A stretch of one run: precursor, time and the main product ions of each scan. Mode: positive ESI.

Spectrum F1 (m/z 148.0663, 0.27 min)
82.0750|508, 84.0518|9999, 84.0882|6894, 85.0364|812, 87.0512|688, 101.0256|375, 102.0624|716, 119.0386|375, 130.0569|446, 137.0463|475, 146.1210|389

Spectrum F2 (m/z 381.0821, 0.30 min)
131.0248|471, 143.0260|1560, 152.0325|450, 155.0266|523, 161.0341|1855, 173.0354|2095, 189.0133|647, 191.0455|788, 200.0817|895, 203.0159|677, 203.0564|9999, 205.0088|454, 206.0086|591, 212.9967|536, 218.0919|463, 219.0336|467, 220.9856|578, 221.0474|540, 229.0072|1234, 231.0045|2292, 232.0082|484, 234.9689|475, 235.0108|514, 237.0400|446, 243.0043|1359, 244.0076|651, 244.9964|458, 247.0040|814, 249.0178|1830, 261.0177|1838, 262.0179|454, 263.0680|1538, 263.9963|617, 273.0185|467, 297.9970|480, 381.0837|681

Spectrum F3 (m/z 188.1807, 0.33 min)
72.0893|2330, 81.9672|612, 84.0890|1438, 84.9668|9398, 85.0331|668, 86.9995|1096, 98.9945|2178, 100.0315|684, 100.0829|6220, 101.0262|9394, 102.0275|1255, 102.9781|597, 103.0232|581, 105.0090|770, 111.0202|1387, 112.1182|734, 117.0017|1173, 118.0525|704, 119.0360|9999, 120.0162|586, 120.0369|1937, 121.0309|877, 128.0274|1045, 129.0199|2834, 131.0250|938, 135.0107|897, 137.0462|8788, 138.0458|2627, 139.0429|571, 144.1181|1005, 144.9983|938, 147.0303|3249, 148.0307|643, 165.0391|1999, 166.0079|933, 184.0183|734

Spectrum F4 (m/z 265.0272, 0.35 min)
84.9664|1479, 98.9819|9262, 101.0149|1334, 110.9814|5854, 116.9918|3925, 119.0264|1627, 122.0779|1532, 128.9920|5615, 131.0240|1142, 135.0026|2077, 143.0252|1181, 144.9881|2910, 145.0397|953, 147.0023|3315, 147.0178|2452, 154.9738|1456, 155.0241|1449, 159.0040|1374, 161.0362|2073, 162.9990|5454, 163.9995|1095, 164.9986|1705, 171.0040|1484, 172.9829|1617, 173.0345|1482, 177.0125|1113, 182.9674|1466, 185.0361|938, 189.0119|1208, 190.9937|6825, 191.9954|1495, 192.9920|1969, 200.9779|2300, 218.9879|9999, 219.9884|2195, 220.9863|3632

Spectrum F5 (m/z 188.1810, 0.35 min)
68.9888|777, 72.0870|2002, 83.0158|865, 84.0881|2710, 84.9665|9076, 86.9999|745, 98.9920|3183, 100.0823|5131, 101.0259|7485, 102.0248|644, 102.9754|1402, 105.0094|1225, 111.0208|903, 112.1180|632, 113.0164|726, 114.0976|973, 117.0019|2312, 119.0361|8178, 120.0374|771, 121.9938|897, 123.0193|1048, 128.0225|967, 129.0189|1093, 131.0234|1307, 133.0058|626, 135.0117|1074, 137.0467|9999, 138.0486|2192, 144.1186|714, 145.0018|871, 146.0348|619, 147.0303|2306, 148.0317|802, 149.0343|783, 153.0212|947, 165.0407|1990

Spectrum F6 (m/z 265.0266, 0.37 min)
84.9671|1554, 98.9818|9999, 101.0156|1053, 110.9817|5707, 116.9921|4560, 119.0248|1604, 122.0759|1877, 126.9783|894, 128.9915|3901, 129.0084|1767, 131.0236|1263, 135.0028|1782, 143.0249|1878, 144.9880|3308, 147.0030|3322, 147.0180|2323, 153.0108|916, 154.9727|1344, 155.0255|1268, 159.0019|1326, 161.0349|1722, 162.9990|5414, 165.0032|1709, 171.0031|870, 171.0183|1060, 172.9833|1340, 173.0345|2116, 177.0135|1062, 189.0131|1233, 190.9935|6054, 191.9950|1373, 192.9923|2561, 200.9788|2030, 218.9883|6459, 219.9896|1712, 220.9854|2008

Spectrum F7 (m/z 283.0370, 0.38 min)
84.9668|3008, 98.9822|2486, 110.9806|1835, 119.0263|1308, 128.9908|1407, 131.0072|1376, 131.0245|1550, 135.0054|1321, 143.0235|1792, 144.9887|2231, 146.9997|1203, 147.0193|1891, 150.0806|2827, 152.0627|1357, 161.0347|3117, 162.9997|3584, 171.0039|1265, 172.9834|2951, 173.0348|3056, 178.9769|1512, 185.0372|1153, 188.9617|1494, 190.0083|1872, 190.9935|9999, 191.9950|2646, 192.9933|1209, 198.9428|1847, 200.9772|2783, 201.9799|1172, 206.9738|1866, 209.0047|1128, 216.9570|2201, 218.9877|8730, 219.9878|2617, 233.0185|1854, 234.9642|4179

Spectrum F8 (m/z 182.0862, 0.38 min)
77.0441|285, 84.9667|282, 91.0607|9999, 92.0631|309, 95.0560|4277, 103.0604|612, 105.0519|1083, 107.0555|1590, 109.0712|261, 113.0144|557, 117.0637|481, 118.0715|894, 119.0551|4704, 120.0571|249, 120.9863|330, 121.0379|220, 123.0495|4763, 128.0249|299, 131.0266|1329, 132.0299|220, 135.0043|449, 135.0731|234, 136.0812|5952, 137.0858|268, 147.0485|742, 149.0346|1384, 151.0335|323, 154.0389|327, 157.0080|220, 162.9983|555, 163.9977|366, 164.9771|232, 165.0592|311, 171.0334|256, 173.0004|275, 177.0317|220

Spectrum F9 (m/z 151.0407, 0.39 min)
68.9900|2510, 69.9946|326, 70.9879|353, 82.0211|1233, 84.0883|301, 84.9663|227, 86.9996|8686, 88.0028|521, 88.9967|1045, 96.9944|1940, 97.9962|284, 98.9828|1182, 100.0311|1676, 101.0309|539, 102.0288|329, 105.0095|9999, 106.0095|756, 107.0073|1085, 109.0332|301, 110.0149|2071, 110.0421|385, 110.9822|240, 111.0166|371, 115.0284|260, 116.9920|297, 118.0401|1102, 119.0399|618, 123.0198|3960, 124.0222|428, 128.0251|4431, 129.0259|677, 130.0216|432, 131.0240|242, 135.0362|309, 146.0357|2390, 147.0378|450

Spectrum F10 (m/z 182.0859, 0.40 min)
65.0477|317, 77.0467|343, 84.0872|287, 84.9672|395, 91.0606|9999, 92.0634|796, 95.0558|4426, 98.9829|227, 103.0614|306, 105.0513|1194, 107.0556|1344, 109.0707|332, 113.0136|409, 113.9678|231, 117.0611|219, 118.0704|632, 119.0552|5248, 120.0572|441, 123.0498|4150, 131.0251|1374, 132.0266|246, 135.0027|223, 136.0813|6713, 137.0836|429, 138.9959|373, 147.0484|467, 148.0434|379, 149.0350|1177, 154.9890|433, 156.9793|307, 157.0051|356, 172.9989|307, 174.9919|236, 182.0838|201

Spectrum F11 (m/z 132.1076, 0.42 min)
69.0771|1146, 70.0738|1184, 84.0908|521, 84.9662|1229, 86.1034|9999, 87.1095|663, 98.9831|502, 107.0086|824

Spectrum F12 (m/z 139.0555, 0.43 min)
66.0426|366, 79.0471|374, 81.0522|2051, 82.0458|335, 93.0516|9999, 94.0572|892, 95.0674|2242, 96.0519|353, 110.0412|849, 118.9257|379, 119.0407|1824, 121.0454|7045, 121.0702|483, 122.0490|370, 137.0512|1828, 139.0560|1859

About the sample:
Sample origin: Mus musculus
Instrument: impact
Preparation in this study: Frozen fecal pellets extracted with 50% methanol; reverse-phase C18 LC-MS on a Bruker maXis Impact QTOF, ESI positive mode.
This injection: infection phase: post; time: day 10 post-infection; treatment: Trypanosoma cruzi infection (CL+Luc); health: Chagas disease (infected); material: feces; extract: 50% methanol; latitude and longitude as deposited: 32.84 N, 117.26 W; method: LC-MS C18 positive ESI, maXis Impact
Keywords: Chagas, fecal, Trypanosoma cruzi
Repository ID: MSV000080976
